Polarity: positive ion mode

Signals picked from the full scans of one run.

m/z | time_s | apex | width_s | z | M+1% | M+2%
521.308 | 456 | 2.2e1 | 4 | - | - | -
115.966 | 456 | 1.4e1 | 7 | - | - | -
625.475 | 456 | 1.4e1 | 4 | - | - | -
158.004 | 456 | 1.1e1 | 3 | - | - | -
362.296 | 456 | 3.5e1 | 7 | - | - | -
150.136 | 456 | 1.5e1 | 4 | - | - | -
386.167 | 457 | 2.4e1 | 3 | - | - | -
851.564 | 457 | 2.1e1 | 4 | - | - | -
426.178 | 457 | 1.9e1 | 5 | - | - | -
177.130 | 457 | 4.4e1 | 6 | - | - | -
213.152 | 457 | 4.1e1 | 5 | - | - | -
481.319 | 457 | 3.5e1 | 5 | - | - | -
135.119 | 457 | 2.6e1 | 4 | - | - | -
133.104 | 457 | 2.5e1 | 6 | - | - | -
301.251 | 457 | 2.4e1 | 5 | - | - | -
712.415 | 457 | 2.1e1 | 5 | - | - | -
736.394 | 457 | 2.1e1 | 4 | - | - | -
596.303 | 457 | 2.1e1 | 2 | - | - | -
348.279 | 457 | 2.0e1 | 4 | - | - | -
259.211 | 457 | 1.7e1 | 4 | - | - | -
1100.568 | 457 | 1.7e1 | 3 | - | - | -
696.390 | 457 | 1.6e1 | 5 | - | - | -
297.239 | 457 | 1.6e1 | 3 | - | - | -
107.085 | 457 | 1.4e1 | 10 | - | - | -
482.312 | 457 | 1.3e1 | 6 | - | - | -
213.145 | 458 | 4.1e1 | 7 | - | - | -
171.103 | 458 | 1.9e1 | 3 | - | - | -
598.316 | 460 | 3.2e1 | 4 | - | - | -
115.967 | 462 | 2.0e1 | 2 | - | - | -
139.992 | 462 | 1.6e1 | 10 | - | - | -
236.071 | 462 | 1.2e1 | 4 | - | - | -
275.086 | 463 | 1.2e1 | 3 | - | - | -
135.121 | 463 | 3.3e1 | 5 | - | - | -
167.144 | 463 | 1.5e1 | 7 | - | - | -
133.103 | 464 | 5.3e1 | 4 | - | - | -
273.083 | 464 | 5.1e1 | 5 | - | - | -
137.132 | 464 | 4.8e1 | 6 | - | - | -
453.271 | 464 | 4.8e1 | 4 | - | - | -
480.245 | 464 | 3.8e1 | 5 | - | - | -
268.083 | 464 | 3.7e1 | 4 | - | - | -
105.071 | 464 | 2.9e1 | 6 | - | - | -
310.098 | 464 | 2.6e1 | 6 | - | - | -
481.245 | 464 | 2.3e1 | 5 | - | - | -
504.218 | 464 | 2.2e1 | 6 | - | - | -
141.088 | 464 | 1.1e1 | 6 | - | - | -
750.312 | 464 | 4.1e1 | 4 | - | - | -
135.118 | 464 | 3.7e1 | 6 | - | - | -
121.103 | 464 | 2.8e1 | 6 | - | - | -
547.153 | 465 | 1.2e1 | 5 | - | - | -
113.967 | 466 | 5.0e1 | 6 | - | - | -
110.021 | 466 | 2.0e1 | 4 | - | - | -
186.962 | 468 | 5.0e1 | 11 | - | - | -
241.889 | 468 | 1.6e1 | 7 | - | - | -
158.004 | 469 | 1.7e1 | 11 | - | - | -
171.999 | 469 | 1.5e1 | 4 | - | - | -
100.508 | 470 | 1.7e1 | 8 | - | - | -
241.882 | 470 | 1.6e1 | 5 | - | - | -
114.969 | 470 | 1.5e1 | 5 | - | - | -
110.018 | 472 | 2.7e1 | 28 | - | - | -
159.962 | 473 | 1.3e1 | 4 | - | - | -
154.995 | 473 | 1.7e1 | 5 | - | - | -
602.359 | 474 | 2.2e1 | 7 | - | - | -
608.320 | 475 | 3.3e1 | 6 | - | - | -
139.990 | 475 | 1.6e1 | 10 | - | - | -
143.959 | 476 | 1.7e1 | 7 | - | - | -
171.999 | 476 | 1.7e1 | 4 | - | - | -
640.238 | 477 | 3.1e1 | 6 | - | - | -
505.288 | 477 | 3.2e1 | 4 | - | - | -
680.272 | 477 | 2.7e1 | 3 | - | - | -
257.230 | 478 | 4.4e1 | 7 | - | - | -
513.285 | 478 | 3.5e1 | 7 | - | - | -
169.979 | 478 | 1.8e1 | 7 | - | - | -
139.994 | 478 | 2.3e1 | 4 | - | - | -
283.245 | 479 | 4.6e1 | 7 | - | - | -
547.301 | 479 | 2.7e1 | 4 | - | - | -
112.959 | 479 | 1.9e1 | 7 | - | - | -
636.231 | 479 | 3.3e1 | 6 | 1 | 54 | -
605.299 | 480 | 2.5e1 | 3 | - | - | -
299.238 | 480 | 3.5e1 | 8 | - | - | -
171.998 | 480 | 1.5e1 | 8 | - | - | -
139.989 | 482 | 1.7e1 | 6 | - | - | -
111.521 | 482 | 1.2e1 | 14 | - | - | -
111.987 | 484 | 2.2e1 | 4 | - | - | -
141.962 | 485 | 4.7e1 | 24 | - | - | -
115.967 | 485 | 2.1e1 | 29 | - | - | -
154.994 | 486 | 1.5e1 | 3 | - | - | -
117.963 | 486 | 1.2e1 | 7 | - | - | -
301.258 | 487 | 3.7e1 | 4 | - | - | -
156.970 | 488 | 1.6e1 | 6 | - | - | -
169.977 | 488 | 2.1e1 | 10 | - | - | -
111.518 | 490 | 1.8e1 | 5 | - | - | -
158.006 | 490 | 1.6e1 | 5 | - | - | -
114.971 | 490 | 1.2e1 | 7 | - | - | -
111.986 | 490 | 2.5e1 | 9 | - | - | -
139.991 | 490 | 2.0e1 | 14 | - | - | -
143.957 | 492 | 1.6e1 | 8 | - | - | -
156.971 | 492 | 1.4e1 | 4 | - | - | -
154.992 | 493 | 1.9e1 | 6 | - | - | -
158.006 | 494 | 1.2e1 | 4 | - | - | -
154.988 | 496 | 2.4e1 | 3 | - | - | -
159.969 | 496 | 1.8e1 | 6 | - | - | -
140.997 | 496 | 1.1e1 | 7 | - | - | -
141.962 | 497 | 4.9e1 | 17 | - | - | -
112.959 | 497 | 1.8e1 | 3 | - | - | -
143.961 | 497 | 1.7e1 | 19 | - | - | -
169.981 | 498 | 2.0e1 | 2 | - | - | -
100.509 | 500 | 2.1e1 | 16 | - | - | -
182.980 | 501 | 1.8e1 | 4 | - | - | -
111.520 | 501 | 1.4e1 | 9 | - | - | -
111.984 | 501 | 2.5e1 | 18 | - | - | -
114.971 | 501 | 1.4e1 | 2 | - | - | -
159.969 | 502 | 1.5e1 | 7 | - | - | -
154.992 | 502 | 1.5e1 | 5 | - | - | -
171.996 | 503 | 1.3e1 | 9 | - | - | -
115.969 | 503 | 1.6e1 | 9 | - | - | -
158.004 | 504 | 1.3e1 | 9 | - | - | -
241.888 | 505 | 1.6e1 | 4 | - | - | -
158.159 | 505 | 1.1e1 | 4 | - | - | -
186.961 | 505 | 5.3e1 | 27 | - | - | -
169.979 | 506 | 2.0e1 | 5 | - | - | -
111.523 | 506 | 1.3e1 | 6 | - | - | -
114.970 | 506 | 1.3e1 | 3 | - | - | -
143.963 | 507 | 1.4e1 | 5 | - | - | -
169.984 | 508 | 1.6e1 | 4 | - | - | -
112.961 | 510 | 1.8e1 | 8 | - | - | -
154.990 | 511 | 1.8e1 | 6 | - | - | -
271.197 | 511 | 1.1e1 | 4 | - | - | -
265.110 | 513 | 2.8e1 | 3 | - | - | -
139.989 | 514 | 1.8e1 | 6 | - | - | -
241.888 | 516 | 1.7e1 | 7 | - | - | -
115.967 | 517 | 2.4e1 | 11 | - | - | -
159.968 | 518 | 1.2e1 | 9 | - | - | -
145.932 | 518 | 1.2e1 | 5 | - | - | -
169.984 | 519 | 1.5e1 | 4 | - | - | -
154.992 | 519 | 1.8e1 | 4 | - | - | -
241.895 | 520 | 1.4e1 | 4 | - | - | -
111.988 | 520 | 2.3e1 | 5 | - | - | -
159.965 | 523 | 1.8e1 | 3 | - | - | -
184.985 | 523 | 1.5e1 | 7 | - | - | -
141.961 | 523 | 5.7e1 | 49 | 1 | 16 | -
145.937 | 523 | 1.4e1 | 4 | - | - | -
100.509 | 524 | 2.0e1 | 18 | - | - | -
186.961 | 525 | 5.6e1 | 30 | - | - | -
143.963 | 525 | 1.6e1 | 14 | - | - | -
112.961 | 526 | 1.4e1 | 12 | - | - | -
145.931 | 527 | 1.3e1 | 5 | - | - | -
158.004 | 527 | 1.2e1 | 15 | - | - | -
115.963 | 527 | 2.0e1 | 5 | - | - | -
171.997 | 528 | 1.7e1 | 8 | - | - | -
111.985 | 528 | 3.1e1 | 11 | - | - | -
117.936 | 532 | 1.3e1 | 8 | - | - | -
112.956 | 533 | 1.2e1 | 7 | - | - | -
111.983 | 534 | 2.4e1 | 6 | - | - | -
143.960 | 535 | 1.3e1 | 4 | - | - | -
159.969 | 535 | 1.2e1 | 3 | - | - | -
236.942 | 536 | 1.1e1 | 5 | - | - | -
169.983 | 536 | 1.8e1 | 9 | - | - | -
114.971 | 537 | 1.1e1 | 4 | - | - | -
154.998 | 538 | 1.4e1 | 6 | - | - | -
169.976 | 539 | 1.8e1 | 6 | - | - | -
159.965 | 539 | 1.2e1 | 3 | - | - | -
258.890 | 540 | 1.8e1 | 4 | - | - | -
111.985 | 541 | 2.4e1 | 12 | - | - | -
140.996 | 541 | 1.3e1 | 6 | - | - | -
241.887 | 543 | 1.4e1 | 7 | - | - | -
113.018 | 545 | 1.1e1 | 9 | - | - | -
389.190 | 545 | 4.2e1 | 10 | - | - | -
466.221 | 545 | 3.8e1 | 3 | - | - | -
111.522 | 546 | 1.9e1 | 6 | - | - | -
169.978 | 546 | 1.8e1 | 4 | - | - | -
425.141 | 546 | 2.7e1 | 5 | - | - | -
139.989 | 546 | 1.8e1 | 4 | - | - | -
486.099 | 547 | 3.0e1 | 5 | - | - | -
115.966 | 547 | 1.8e1 | 19 | - | - | -
467.228 | 547 | 1.6e1 | 3 | - | - | -
487.107 | 548 | 2.2e1 | 8 | - | - | -
169.982 | 548 | 1.6e1 | 9 | - | - | -
489.117 | 548 | 1.5e1 | 8 | - | - | -
267.125 | 548 | 4.9e1 | 10 | - | - | -
145.936 | 549 | 1.5e1 | 4 | - | - | -
281.104 | 549 | 3.0e1 | 5 | - | - | -
466.223 | 550 | 4.8e1 | 3 | - | - | -
790.379 | 550 | 3.5e1 | 5 | - | - | -
405.219 | 550 | 1.9e1 | 4 | - | - | -
404.211 | 551 | 5.7e1 | 7 | - | - | -
425.134 | 551 | 3.1e1 | 6 | - | - | -
186.959 | 551 | 4.4e1 | 11 | - | - | -
156.964 | 551 | 1.1e1 | 5 | - | - | -
288.296 | 552 | 1.8e1 | 7 | - | - | -
158.004 | 552 | 1.4e1 | 3 | - | - | -
111.984 | 554 | 2.3e1 | 8 | - | - | -
258.242 | 555 | 2.4e1 | 3 | - | - | -
115.968 | 555 | 2.1e1 | 8 | - | - | -
111.521 | 556 | 1.3e1 | 5 | - | - | -
169.978 | 556 | 1.7e1 | 7 | - | - | -
154.994 | 557 | 2.0e1 | 5 | - | - | -
169.982 | 557 | 1.9e1 | 9 | - | - | -
143.962 | 557 | 1.7e1 | 13 | - | - | -
101.071 | 557 | 1.2e1 | 4 | - | - | -
113.013 | 557 | 1.1e1 | 3 | - | - | -
